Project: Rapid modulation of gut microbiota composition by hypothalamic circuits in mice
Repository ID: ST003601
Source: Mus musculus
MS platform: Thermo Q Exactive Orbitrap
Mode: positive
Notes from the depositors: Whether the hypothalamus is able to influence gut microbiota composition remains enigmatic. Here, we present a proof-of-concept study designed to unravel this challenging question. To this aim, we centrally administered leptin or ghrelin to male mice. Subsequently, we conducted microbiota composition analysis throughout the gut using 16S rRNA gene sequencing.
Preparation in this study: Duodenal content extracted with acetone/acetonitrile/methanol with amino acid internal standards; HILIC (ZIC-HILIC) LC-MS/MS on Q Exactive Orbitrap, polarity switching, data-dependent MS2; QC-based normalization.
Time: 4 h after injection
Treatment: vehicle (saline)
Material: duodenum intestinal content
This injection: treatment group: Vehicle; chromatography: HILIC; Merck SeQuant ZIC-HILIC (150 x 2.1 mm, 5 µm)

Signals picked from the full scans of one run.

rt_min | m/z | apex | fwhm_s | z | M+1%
12.07 | 127.058 | 9.0e4 | 222 | - | -
12.07 | 155.118 | 8.9e4 | 71 | - | -
12.07 | 114.073 | 8.8e4 | 16 | - | -
12.07 | 143.118 | 8.5e4 | 32 | - | -
12.07 | 105.070 | 8.5e4 | 29 | - | -
12.07 | 146.087 | 7.9e4 | 32 | - | -
12.07 | 171.113 | 7.4e4 | 71 | - | -
12.07 | 149.074 | 7.2e4 | 19 | - | -
12.07 | 126.022 | 7.2e4 | 23 | - | -
12.07 | 142.050 | 7.1e4 | 74 | - | -
12.07 | 116.066 | 6.6e4 | 87 | - | -
12.07 | 118.065 | 6.4e4 | 39 | - | -
12.07 | 129.068 | 6.1e4 | 48 | - | -
12.07 | 120.091 | 6.1e4 | 87 | - | -
12.07 | 156.102 | 5.8e4 | 45 | - | -
12.07 | 184.097 | 5.7e4 | 71 | - | -
12.07 | 228.196 | 5.6e4 | 97 | - | -
12.07 | 154.097 | 5.6e4 | 87 | - | -
12.07 | 176.092 | 5.5e4 | 61 | - | -
12.07 | 123.099 | 5.3e4 | 42 | - | -
12.07 | 205.097 | 4.9e4 | 13 | - | -
12.07 | 206.118 | 4.8e4 | 29 | - | -
12.07 | 269.107 | 4.7e4 | 90 | - | -
12.07 | 181.072 | 4.6e4 | 87 | - | -
12.07 | 200.103 | 4.6e4 | 65 | - | -
12.07 | 186.076 | 4.5e4 | 84 | - | -
12.07 | 72.045 | 3.8e4 | 42 | - | -
12.07 | 341.182 | 3.7e4 | 16 | - | -
12.13 | 79.990 | 1.4e6 | 48 | - | -
12.13 | 266.160 | 1.3e6 | 13 | - | -
12.13 | 139.055 | 4.7e5 | 13 | - | -
12.13 | 168.077 | 2.7e5 | 122 | - | -
12.13 | 132.106 | 1.3e5 | 22 | - | -
12.13 | 759.572 | 6.7e4 | 22 | - | -
12.13 | 222.149 | 6.0e4 | 26 | - | -
12.13 | 133.098 | 5.3e4 | 77 | - | -
12.13 | 170.118 | 4.5e4 | 29 | - | -
12.13 | 131.120 | 4.3e4 | 42 | - | -
12.13 | 95.056 | 4.2e4 | 97 | - | -
12.18 | 244.129 | 1.1e6 | 13 | - | -
